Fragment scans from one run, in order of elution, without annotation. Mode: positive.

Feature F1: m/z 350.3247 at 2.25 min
| m/z | rel. int. |
|---|---|
| 89.0607 | 263 |
| 133.0864 | 109 |
| 151.0956 | 999 |
| 333.3047 | 327 |
| 350.3203 | 519 |

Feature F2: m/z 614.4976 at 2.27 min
| m/z | rel. int. |
|---|---|
| 88.1133 | 999 |
| 89.0610 | 41 |
| 373.1932 | 56 |
| 429.2180 | 60 |
| 515.3650 | 60 |
| 608.7125 | 43 |

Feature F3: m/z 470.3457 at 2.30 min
| m/z | rel. int. |
|---|---|
| 103.0388 | 52 |
| 121.0633 | 89 |
| 163.1136 | 35 |
| 165.0909 | 74 |
| 227.1266 | 71 |
| 267.1258 | 105 |
| 271.1546 | 45 |
| 285.1343 | 236 |
| 323.1909 | 18 |
| 341.2000 | 25 |
| 379.2523 | 79 |
| 435.3274 | 42 |
| 470.3486 | 999 |

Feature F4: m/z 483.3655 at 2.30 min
| m/z | rel. int. |
|---|---|
| 121.0631 | 119 |
| 133.0906 | 184 |
| 165.0871 | 111 |
| 221.1489 | 171 |
| 315.1824 | 343 |
| 371.2208 | 74 |
| 371.2420 | 542 |
| 427.2819 | 132 |
| 427.3103 | 352 |
| 483.3601 | 999 |

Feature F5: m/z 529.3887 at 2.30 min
| m/z | rel. int. |
|---|---|
| 89.0604 | 74 |
| 133.0840 | 104 |
| 147.0799 | 65 |
| 173.0913 | 35 |
| 177.1107 | 136 |
| 221.1392 | 40 |
| 259.2008 | 43 |
| 265.1678 | 44 |
| 283.1770 | 45 |
| 327.2004 | 49 |
| 345.3159 | 94 |
| 371.2375 | 52 |
| 417.2764 | 41 |
| 432.2810 | 42 |
| 432.2913 | 70 |
| 459.2751 | 72 |
| 476.3038 | 44 |
| 512.3668 | 175 |
| 514.3738 | 61 |
| 520.8758 | 457 |
| 520.9231 | 46 |
| 529.3895 | 999 |

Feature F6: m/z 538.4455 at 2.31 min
| m/z | rel. int. |
|---|---|
| 83.0901 | 8 |
| 100.1121 | 139 |
| 121.0648 | 9 |
| 478.2881 | 9 |
| 538.4468 | 999 |

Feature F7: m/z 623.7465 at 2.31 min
| m/z | rel. int. |
|---|---|
| 121.0625 | 66 |
| 133.0908 | 115 |
| 177.1177 | 381 |
| 233.1868 | 122 |
| 277.2198 | 100 |
| 279.2304 | 100 |
| 327.2055 | 180 |
| 344.2296 | 111 |
| 606.4243 | 915 |
| 618.0630 | 99 |
| 623.7465 | 999 |

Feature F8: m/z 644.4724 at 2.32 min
| m/z | rel. int. |
|---|---|
| 95.0853 | 27 |
| 113.0957 | 160 |
| 277.2210 | 28 |
| 459.2631 | 63 |
| 471.3359 | 27 |
| 515.3574 | 422 |
| 515.3837 | 19 |
| 644.4767 | 999 |

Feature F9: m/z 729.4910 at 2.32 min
| m/z | rel. int. |
|---|---|
| 89.0613 | 19 |
| 131.0688 | 12 |
| 133.0846 | 36 |
| 175.0924 | 15 |
| 219.1213 | 15 |
| 221.1384 | 16 |
| 231.1743 | 18 |
| 233.1876 | 14 |
| 257.1831 | 13 |
| 277.2214 | 21 |
| 388.2579 | 12 |
| 471.3359 | 42 |
| 476.3072 | 13 |
| 521.3392 | 15 |
| 532.3810 | 14 |
| 564.3683 | 25 |
| 696.4359 | 16 |
| 708.5075 | 16 |
| 709.4921 | 16 |
| 720.9614 | 12 |
| 727.1024 | 12 |
| 729.4907 | 999 |

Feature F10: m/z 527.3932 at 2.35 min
| m/z | rel. int. |
|---|---|
| 88.1123 | 143 |
| 89.0609 | 37 |
| 121.0631 | 107 |
| 133.0886 | 45 |
| 165.0855 | 30 |
| 209.1163 | 56 |
| 333.2806 | 42 |
| 359.2002 | 15 |
| 359.2169 | 85 |
| 415.2744 | 351 |
| 471.3354 | 365 |
| 527.3904 | 999 |

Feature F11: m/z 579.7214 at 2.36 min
| m/z | rel. int. |
|---|---|
| 57.0750 | 45 |
| 81.0709 | 32 |
| 100.1159 | 155 |
| 121.0636 | 98 |
| 133.0842 | 124 |
| 147.0729 | 58 |
| 166.0935 | 46 |
| 177.1156 | 63 |
| 177.1207 | 32 |
| 221.1355 | 89 |
| 233.1923 | 73 |
| 234.1962 | 36 |
| 337.2423 | 66 |
| 450.2786 | 51 |
| 536.6686 | 207 |
| 549.2977 | 56 |
| 562.4005 | 488 |
| 574.0448 | 300 |
| 574.3723 | 29 |
| 579.7220 | 999 |

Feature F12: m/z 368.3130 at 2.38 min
| m/z | rel. int. |
|---|---|
| 57.0727 | 31 |
| 121.0669 | 367 |
| 183.1005 | 762 |
| 278.0090 | 138 |
| 295.2246 | 355 |
| 351.2890 | 116 |
| 351.3035 | 58 |
| 368.3151 | 999 |

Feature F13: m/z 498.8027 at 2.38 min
| m/z | rel. int. |
|---|---|
| 59.0608 | 166 |
| 59.0674 | 199 |
| 60.0859 | 167 |
| 89.0610 | 285 |
| 90.0658 | 123 |
| 133.0855 | 249 |
| 134.0901 | 300 |
| 177.1093 | 86 |
| 177.1209 | 57 |
| 239.1490 | 134 |
| 283.1727 | 581 |
| 284.1779 | 863 |
| 284.1976 | 146 |
| 285.1770 | 511 |
| 285.1906 | 109 |
| 315.1767 | 115 |
| 371.2471 | 999 |
| 480.3989 | 379 |
| 481.4160 | 379 |

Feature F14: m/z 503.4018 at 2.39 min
| m/z | rel. int. |
|---|---|
| 89.0614 | 19 |
| 121.0621 | 35 |
| 122.0652 | 14 |
| 133.0934 | 15 |
| 135.0897 | 18 |
| 166.0907 | 23 |
| 168.0994 | 32 |
| 210.1166 | 11 |
| 316.1845 | 68 |
| 317.1855 | 137 |
| 318.1868 | 140 |
| 372.2436 | 59 |
| 373.2530 | 138 |
| 374.2519 | 133 |
| 377.0929 | 10 |
| 429.3105 | 91 |
| 430.3108 | 147 |
| 430.3319 | 13 |
| 486.3764 | 200 |
| 503.4028 | 999 |

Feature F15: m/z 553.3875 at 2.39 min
| m/z | rel. int. |
|---|---|
| 57.0727 | 119 |
| 89.0628 | 64 |
| 239.1010 | 261 |
| 536.3586 | 261 |
| 544.8798 | 999 |
| 545.3804 | 158 |
| 553.3885 | 886 |

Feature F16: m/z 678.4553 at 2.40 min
| m/z | rel. int. |
|---|---|
| 57.0738 | 6 |
| 89.0574 | 12 |
| 133.0885 | 43 |
| 147.0814 | 25 |
| 163.0921 | 21 |
| 223.1497 | 12 |
| 257.1871 | 13 |
| 269.1892 | 14 |
| 277.2202 | 21 |
| 321.2500 | 22 |
| 383.2683 | 16 |
| 549.3396 | 29 |
| 661.4070 | 64 |
| 661.4737 | 115 |
| 678.4549 | 999 |

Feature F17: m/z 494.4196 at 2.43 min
| m/z | rel. int. |
|---|---|
| 83.0882 | 23 |
| 100.1130 | 140 |
| 494.4214 | 999 |

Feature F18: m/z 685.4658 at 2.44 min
| m/z | rel. int. |
|---|---|
| 89.0592 | 15 |
| 133.0846 | 44 |
| 175.0958 | 38 |
| 221.1319 | 21 |
| 233.1105 | 22 |
| 247.2054 | 21 |
| 275.2081 | 17 |
| 277.2117 | 34 |
| 319.2195 | 23 |
| 389.2706 | 16 |
| 407.2797 | 31 |
| 427.3152 | 34 |
| 521.3417 | 28 |
| 565.3778 | 20 |
| 603.4062 | 38 |
| 620.4071 | 15 |
| 620.4405 | 41 |
| 627.9249 | 15 |
| 664.4542 | 50 |
| 664.4816 | 32 |
| 683.2719 | 27 |
| 685.4658 | 999 |

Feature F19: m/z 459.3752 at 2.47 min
| m/z | rel. int. |
|---|---|
| 272.1566 | 61 |
| 273.1555 | 15 |
| 273.1640 | 82 |
| 273.1809 | 15 |
| 274.1630 | 99 |
| 329.2256 | 83 |
| 330.2257 | 117 |
| 386.2714 | 36 |
| 386.2896 | 249 |
| 442.3548 | 116 |
| 459.3745 | 999 |

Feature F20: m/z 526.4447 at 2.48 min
| m/z | rel. int. |
|---|---|
| 88.0777 | 33 |
| 88.1131 | 388 |
| 100.1122 | 26 |
| 327.1970 | 25 |
| 465.2296 | 34 |
| 509.3671 | 26 |
| 526.4462 | 999 |

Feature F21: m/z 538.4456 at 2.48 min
| m/z | rel. int. |
|---|---|
| 55.0582 | 7 |
| 83.0870 | 17 |
| 100.1131 | 139 |
| 477.3039 | 8 |
| 478.3021 | 6 |
| 538.4476 | 999 |

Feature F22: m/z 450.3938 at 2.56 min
| m/z | rel. int. |
|---|---|
| 100.1126 | 223 |
| 100.1248 | 40 |
| 433.1677 | 165 |
| 450.3887 | 999 |

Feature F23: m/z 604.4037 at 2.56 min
| m/z | rel. int. |
|---|---|
| 89.0639 | 49 |
| 133.0826 | 69 |
| 165.0954 | 44 |
| 177.1080 | 63 |
| 235.1670 | 53 |
| 365.2158 | 53 |
| 404.2309 | 111 |
| 405.2530 | 97 |
| 474.3004 | 75 |
| 474.3199 | 145 |
| 475.3211 | 120 |
| 515.3536 | 78 |
| 516.3522 | 47 |
| 517.3558 | 47 |
| 517.3731 | 152 |
| 531.3946 | 198 |
| 586.4279 | 125 |
| 586.8855 | 100 |
| 587.4299 | 316 |
| 587.4542 | 50 |
| 587.4651 | 75 |
| 604.4080 | 999 |

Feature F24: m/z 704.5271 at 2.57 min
| m/z | rel. int. |
|---|---|
| 133.0877 | 19 |
| 165.0928 | 7 |
| 177.1120 | 13 |
| 221.1483 | 9 |
| 235.1226 | 8 |
| 361.3081 | 35 |
| 415.2600 | 7 |
| 491.2827 | 29 |
| 547.3460 | 27 |
| 559.3666 | 10 |
| 575.3757 | 8 |
| 644.3125 | 124 |
| 687.5002 | 169 |
| 704.5250 | 999 |

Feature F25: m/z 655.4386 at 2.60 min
| m/z | rel. int. |
|---|---|
| 525.1805 | 41 |
| 526.1836 | 119 |
| 581.2426 | 88 |
| 582.2465 | 445 |
| 638.3079 | 999 |

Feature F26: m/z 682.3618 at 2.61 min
| m/z | rel. int. |
|---|---|
| 337.0260 | 29 |
| 525.1734 | 27 |
| 525.1911 | 32 |
| 581.2441 | 118 |
| 637.3093 | 189 |
| 682.3647 | 999 |

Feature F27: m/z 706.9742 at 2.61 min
| m/z | rel. int. |
|---|---|
| 131.0730 | 21 |
| 133.0859 | 38 |
| 175.0900 | 17 |
| 177.1111 | 23 |
| 191.0988 | 20 |
| 233.1892 | 27 |
| 235.1376 | 36 |
| 247.2028 | 50 |
| 277.2160 | 42 |
| 303.2469 | 29 |
| 309.1886 | 16 |
| 344.2360 | 19 |
| 371.2316 | 17 |
| 388.2598 | 32 |
| 396.7667 | 15 |
| 443.2640 | 63 |
| 453.3167 | 29 |
| 564.3431 | 39 |
| 689.5128 | 61 |
| 697.9612 | 85 |
| 698.4612 | 82 |
| 706.9764 | 999 |

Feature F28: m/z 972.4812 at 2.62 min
| m/z | rel. int. |
|---|---|
| 581.2411 | 171 |
| 637.3055 | 999 |
| 638.3099 | 44 |
| 654.3323 | 233 |
| 972.4828 | 142 |

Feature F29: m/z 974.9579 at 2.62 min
| m/z | rel. int. |
|---|---|
| 525.1830 | 49 |
| 581.2442 | 178 |
| 582.2424 | 53 |
| 637.3031 | 999 |
| 638.3167 | 197 |
| 639.3147 | 168 |
| 640.3265 | 62 |
| 654.3340 | 175 |
| 655.3367 | 56 |
| 659.2898 | 674 |
| 974.9652 | 471 |

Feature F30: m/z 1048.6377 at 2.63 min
| m/z | rel. int. |
|---|---|
| 227.1257 | 163 |
| 283.1913 | 162 |
| 339.2484 | 69 |
| 339.2626 | 85 |
| 412.3431 | 999 |
| 637.3022 | 73 |
| 654.3375 | 44 |
| 659.2677 | 44 |
| 724.3971 | 99 |
| 724.4204 | 210 |
| 728.9837 | 47 |
| 729.4523 | 47 |
| 729.9995 | 78 |
| 736.4095 | 191 |
| 1018.9257 | 74 |
| 1048.6460 | 474 |

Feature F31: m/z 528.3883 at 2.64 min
| m/z | rel. int. |
|---|---|
| 57.0733 | 13 |
| 89.0617 | 13 |
| 121.0640 | 20 |
| 133.0848 | 19 |
| 165.0892 | 32 |
| 177.1140 | 25 |
| 209.1154 | 18 |
| 227.1343 | 18 |
| 277.2255 | 11 |
| 315.1798 | 216 |
| 343.1772 | 41 |
| 371.2429 | 125 |
| 399.2419 | 27 |
| 427.3071 | 53 |
| 455.3008 | 9 |
| 483.3788 | 16 |
| 526.7108 | 10 |
| 528.3895 | 999 |

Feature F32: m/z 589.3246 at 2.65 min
| m/z | rel. int. |
|---|---|
| 57.0727 | 27 |
| 59.0626 | 91 |
| 89.0586 | 20 |
| 121.0982 | 8 |
| 147.0824 | 13 |
| 233.1947 | 22 |
| 515.3438 | 64 |
| 516.3583 | 16 |
| 572.4219 | 51 |
| 589.3214 | 999 |

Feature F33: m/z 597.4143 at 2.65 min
| m/z | rel. int. |
|---|---|
| 133.0825 | 74 |
| 177.1122 | 28 |
| 185.1027 | 29 |
| 233.1875 | 45 |
| 247.2033 | 33 |
| 251.1239 | 25 |
| 257.1890 | 43 |
| 277.2056 | 27 |
| 277.2183 | 51 |
| 315.1993 | 57 |
| 319.2277 | 95 |
| 345.2397 | 49 |
| 359.2025 | 30 |
| 389.2799 | 47 |
| 409.2260 | 32 |
| 433.3033 | 66 |
| 471.3348 | 56 |
| 495.3128 | 65 |
| 548.8725 | 62 |
| 570.8966 | 114 |
| 576.4186 | 26 |
| 597.4125 | 999 |

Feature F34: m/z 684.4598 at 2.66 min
| m/z | rel. int. |
|---|---|
| 89.0605 | 16 |
| 133.0860 | 33 |
| 147.0805 | 15 |
| 177.1158 | 20 |
| 221.1368 | 14 |
| 233.1916 | 25 |
| 259.2052 | 15 |
| 277.2162 | 45 |
| 323.7322 | 10 |
| 344.2218 | 11 |
| 352.7312 | 24 |
| 374.7492 | 13 |
| 583.2465 | 17 |
| 617.3879 | 9 |
| 619.8826 | 13 |
| 639.3185 | 42 |
| 643.2753 | 12 |
| 643.2976 | 14 |
| 643.3176 | 24 |
| 675.9355 | 54 |
| 676.4596 | 12 |
| 684.4562 | 999 |

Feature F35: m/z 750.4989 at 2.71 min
| m/z | rel. int. |
|---|---|
| 89.0637 | 14 |
| 131.0728 | 9 |
| 133.0866 | 24 |
| 177.1125 | 22 |
| 209.1188 | 11 |
| 221.1418 | 10 |
| 259.2127 | 13 |
| 265.1677 | 13 |
| 277.2181 | 18 |
| 303.2438 | 10 |
| 591.3662 | 20 |
| 608.3760 | 12 |
| 620.3983 | 16 |
| 634.4177 | 21 |
| 635.4259 | 21 |
| 652.4088 | 12 |
| 678.4379 | 14 |
| 722.4611 | 27 |
| 732.5380 | 20 |
| 733.5332 | 46 |
| 741.9866 | 57 |
| 750.5007 | 999 |

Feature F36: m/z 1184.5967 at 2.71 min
| m/z | rel. int. |
|---|---|
| 397.2013 | 57 |
| 531.2733 | 999 |
| 548.2978 | 65 |
| 637.3067 | 258 |
| 654.3345 | 76 |
| 1184.5938 | 442 |

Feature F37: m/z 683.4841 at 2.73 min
| m/z | rel. int. |
|---|---|
| 57.0707 | 113 |
| 121.0626 | 138 |
| 177.1108 | 133 |
| 221.1405 | 112 |
| 525.1834 | 229 |
| 570.2304 | 72 |
| 582.2434 | 568 |
| 618.9009 | 361 |
| 638.3062 | 999 |
| 638.3322 | 164 |
| 665.3255 | 116 |
| 674.9769 | 78 |

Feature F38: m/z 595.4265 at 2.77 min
| m/z | rel. int. |
|---|---|
| 57.0724 | 46 |
| 89.0583 | 18 |
| 89.0681 | 33 |
| 103.0440 | 26 |
| 121.0639 | 36 |
| 131.0700 | 20 |
| 133.0846 | 43 |
| 147.0809 | 21 |
| 177.1124 | 35 |
| 209.1135 | 48 |
| 233.2014 | 27 |
| 259.2032 | 28 |
| 277.2101 | 61 |
| 277.2281 | 14 |
| 278.2160 | 14 |
| 321.2599 | 23 |
| 389.3545 | 17 |
| 474.7907 | 61 |
| 530.8558 | 80 |
| 530.8970 | 20 |
| 586.9049 | 32 |
| 595.4283 | 999 |

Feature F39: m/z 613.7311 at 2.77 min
| m/z | rel. int. |
|---|---|
| 219.1731 | 50 |
| 219.1788 | 149 |
| 484.2500 | 37 |
| 540.3033 | 97 |
| 613.7342 | 999 |

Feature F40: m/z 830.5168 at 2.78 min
| m/z | rel. int. |
|---|---|
| 121.0650 | 7 |
| 147.1036 | 7 |
| 175.1008 | 9 |
| 177.1106 | 7 |
| 233.1901 | 14 |
| 259.2087 | 13 |
| 277.2168 | 13 |
| 433.1574 | 6 |
| 469.7845 | 9 |
| 701.2834 | 16 |
| 701.3029 | 18 |
| 748.4611 | 7 |
| 812.3361 | 12 |
| 813.3973 | 12 |
| 827.8549 | 8 |
| 830.5204 | 999 |

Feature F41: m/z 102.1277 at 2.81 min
| m/z | rel. int. |
|---|---|
| 58.0670 | 15 |
| 60.0481 | 237 |
| 60.0848 | 190 |
| 102.1307 | 999 |

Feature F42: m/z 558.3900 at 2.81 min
| m/z | rel. int. |
|---|---|
| 57.0725 | 70 |
| 93.0716 | 23 |
| 117.0702 | 25 |
| 121.0622 | 23 |
| 165.0940 | 87 |
| 177.1141 | 35 |
| 221.1433 | 26 |
| 233.1951 | 36 |
| 291.2343 | 30 |
| 359.1869 | 33 |
| 359.2083 | 89 |
| 415.2750 | 72 |
| 429.2851 | 36 |
| 437.7583 | 116 |
| 457.3066 | 100 |
| 471.3390 | 38 |
| 485.3564 | 39 |
| 493.8149 | 183 |
| 494.3231 | 26 |
| 541.4169 | 310 |
| 549.8802 | 151 |
| 558.3956 | 999 |

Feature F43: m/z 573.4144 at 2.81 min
| m/z | rel. int. |
|---|---|
| 57.0731 | 22 |
| 89.0603 | 25 |
| 121.0692 | 11 |
| 133.0854 | 41 |
| 177.1121 | 30 |
| 191.1083 | 8 |
| 209.1122 | 20 |
| 259.2094 | 16 |
| 277.2123 | 15 |
| 359.2163 | 23 |
| 383.2861 | 9 |
| 416.2679 | 19 |
| 444.3134 | 13 |
| 452.7797 | 67 |
| 508.8397 | 151 |
| 547.3479 | 14 |
| 556.4148 | 22 |
| 556.4383 | 79 |
| 556.4662 | 11 |
| 564.8934 | 64 |
| 571.5986 | 11 |
| 573.4177 | 999 |

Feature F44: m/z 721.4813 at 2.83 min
| m/z | rel. int. |
|---|---|
| 57.0737 | 11 |
| 121.0705 | 6 |
| 147.0767 | 7 |
| 165.0868 | 17 |
| 175.1019 | 7 |
| 191.1053 | 12 |
| 219.1659 | 19 |
| 223.1581 | 6 |
| 233.1929 | 40 |
| 263.2043 | 6 |
| 277.2033 | 6 |
| 277.2159 | 26 |
| 334.2863 | 10 |
| 514.2969 | 17 |
| 515.3633 | 8 |
| 704.4874 | 39 |
| 712.9811 | 36 |
| 721.4778 | 999 |

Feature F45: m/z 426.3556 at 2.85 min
| m/z | rel. int. |
|---|---|
| 100.1152 | 70 |
| 121.0651 | 271 |
| 165.0964 | 65 |
| 227.1267 | 999 |
| 283.1830 | 86 |
| 297.2101 | 282 |
| 339.2504 | 164 |
| 353.2721 | 143 |
| 409.3304 | 77 |
| 426.3592 | 870 |

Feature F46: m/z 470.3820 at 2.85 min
| m/z | rel. int. |
|---|---|
| 119.0526 | 53 |
| 121.0700 | 54 |
| 133.0893 | 111 |
| 165.0950 | 317 |
| 177.1072 | 87 |
| 271.1553 | 999 |
| 327.2206 | 427 |
| 341.2206 | 88 |
| 341.2357 | 547 |
| 369.2680 | 63 |
| 383.2852 | 646 |
| 397.2953 | 81 |
| 453.3640 | 938 |

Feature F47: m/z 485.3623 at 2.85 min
| m/z | rel. int. |
|---|---|
| 57.0787 | 136 |
| 73.0283 | 17 |
| 177.1204 | 53 |
| 420.8084 | 41 |
| 485.3623 | 999 |

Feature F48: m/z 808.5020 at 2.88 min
| m/z | rel. int. |
|---|---|
| 57.0741 | 6 |
| 89.0664 | 6 |
| 121.0659 | 21 |
| 133.0848 | 11 |
| 233.1884 | 21 |
| 249.0979 | 15 |
| 259.2082 | 10 |
| 277.2168 | 43 |
| 293.1310 | 8 |
| 321.2399 | 17 |
| 678.4590 | 17 |
| 679.4225 | 8 |
| 693.4596 | 17 |
| 791.5599 | 63 |
| 805.9270 | 9 |
| 808.5046 | 999 |

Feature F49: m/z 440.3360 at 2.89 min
| m/z | rel. int. |
|---|---|
| 73.0283 | 31 |
| 121.0631 | 20 |
| 227.1262 | 182 |
| 255.1238 | 249 |
| 283.1957 | 105 |
| 311.1840 | 79 |
| 440.3371 | 999 |

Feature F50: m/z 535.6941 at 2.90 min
| m/z | rel. int. |
|---|---|
| 57.0710 | 154 |
| 77.0436 | 82 |
| 89.0617 | 222 |
| 121.0654 | 34 |
| 131.0638 | 143 |
| 133.0841 | 108 |
| 147.0780 | 266 |
| 177.1111 | 42 |
| 191.0993 | 173 |
| 277.2177 | 208 |
| 475.2874 | 205 |
| 518.3652 | 850 |
| 535.6913 | 999 |

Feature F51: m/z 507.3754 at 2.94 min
| m/z | rel. int. |
|---|---|
| 57.0720 | 57 |
| 89.0604 | 28 |
| 121.0646 | 6 |
| 133.0890 | 40 |
| 163.1106 | 11 |
| 165.0904 | 26 |
| 177.1093 | 38 |
| 277.2096 | 19 |
| 277.2197 | 36 |
| 386.7372 | 69 |
| 442.7977 | 145 |
| 485.2815 | 19 |
| 498.8553 | 85 |
| 505.7638 | 13 |
| 507.3738 | 999 |

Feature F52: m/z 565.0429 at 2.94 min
| m/z | rel. int. |
|---|---|
| 121.0600 | 84 |
| 165.0905 | 25 |
| 277.2125 | 32 |
| 565.0441 | 999 |

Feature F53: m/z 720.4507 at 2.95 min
| m/z | rel. int. |
|---|---|
| 57.0718 | 12 |
| 121.0668 | 12 |
| 133.0849 | 47 |
| 147.0741 | 17 |
| 165.0950 | 53 |
| 182.0847 | 8 |
| 193.1191 | 12 |
| 233.1924 | 26 |
| 259.2051 | 18 |
| 261.2183 | 23 |
| 271.1490 | 18 |
| 277.2120 | 48 |
| 335.2272 | 10 |
| 379.2429 | 16 |
| 591.4064 | 20 |
| 702.5270 | 59 |
| 703.4839 | 7 |
| 720.4503 | 999 |

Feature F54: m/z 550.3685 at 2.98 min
| m/z | rel. int. |
|---|---|
| 119.0879 | 103 |
| 120.0882 | 94 |
| 121.0848 | 94 |
| 160.1151 | 43 |
| 175.1042 | 91 |
| 233.1888 | 105 |
| 264.1360 | 111 |
| 533.2682 | 119 |
| 533.2808 | 348 |
| 533.3111 | 119 |
| 550.3659 | 999 |

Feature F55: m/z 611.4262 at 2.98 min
| m/z | rel. int. |
|---|---|
| 113.1307 | 273 |
| 133.0852 | 690 |
| 233.1839 | 522 |
| 546.8626 | 999 |
| 602.8952 | 630 |
| 602.9298 | 210 |

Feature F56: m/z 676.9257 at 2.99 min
| m/z | rel. int. |
|---|---|
| 87.0420 | 24 |
| 131.0662 | 22 |
| 133.0833 | 30 |
| 149.1018 | 24 |
| 165.0977 | 8 |
| 175.0977 | 26 |
| 177.1117 | 26 |
| 207.1174 | 28 |
| 277.2128 | 75 |
| 492.2901 | 14 |
| 659.4999 | 49 |
| 676.9307 | 999 |

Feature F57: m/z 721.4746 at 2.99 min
| m/z | rel. int. |
|---|---|
| 57.0726 | 6 |
| 77.0380 | 5 |
| 119.0485 | 7 |
| 121.0643 | 6 |
| 131.0735 | 7 |
| 133.0855 | 25 |
| 147.0822 | 15 |
| 165.0924 | 6 |
| 177.1105 | 16 |
| 209.1153 | 19 |
| 219.1759 | 21 |
| 233.1885 | 15 |
| 234.1908 | 10 |
| 245.1886 | 9 |
| 277.2162 | 31 |
| 303.2260 | 18 |
| 656.8818 | 11 |
| 712.9608 | 12 |
| 721.4720 | 999 |

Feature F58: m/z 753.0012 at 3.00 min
| m/z | rel. int. |
|---|---|
| 57.0737 | 14 |
| 89.0579 | 28 |
| 121.0661 | 20 |
| 131.0703 | 23 |
| 133.0856 | 46 |
| 147.0776 | 14 |
| 175.1003 | 18 |
| 177.1146 | 28 |
| 233.1905 | 54 |
| 234.1927 | 20 |
| 259.2065 | 16 |
| 277.2130 | 79 |
| 278.2241 | 24 |
| 303.2343 | 18 |
| 321.2417 | 40 |
| 397.2378 | 20 |
| 407.2029 | 14 |
| 623.3622 | 17 |
| 691.4686 | 45 |
| 735.4907 | 278 |
| 736.4998 | 35 |
| 752.9912 | 999 |

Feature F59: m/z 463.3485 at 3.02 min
| m/z | rel. int. |
|---|---|
| 57.0733 | 44 |
| 89.0681 | 11 |
| 113.1291 | 37 |
| 133.0900 | 166 |
| 175.0907 | 15 |
| 175.1056 | 46 |
| 177.1304 | 15 |
| 233.2005 | 53 |
| 385.2245 | 90 |
| 398.7758 | 150 |
| 463.3487 | 999 |

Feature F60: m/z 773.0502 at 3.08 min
| m/z | rel. int. |
|---|---|
| 121.0649 | 202 |
| 133.0858 | 249 |
| 147.0788 | 181 |
| 165.0904 | 243 |
| 175.0970 | 139 |
| 177.1119 | 147 |
| 233.1902 | 654 |
| 235.1256 | 146 |
| 259.2068 | 135 |
| 277.2164 | 999 |
| 278.2186 | 192 |
| 321.2423 | 225 |
| 764.4989 | 146 |
| 770.5498 | 161 |

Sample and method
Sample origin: Rattus norvegicus
Material: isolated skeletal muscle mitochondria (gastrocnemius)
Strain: low capacity runner (LCR)
Method: positive mode
Treatment: rest (no exercise)
Project: Metabolomics Workbench ST000671 - GNPS - LCR/HCR rat mitochondrial study
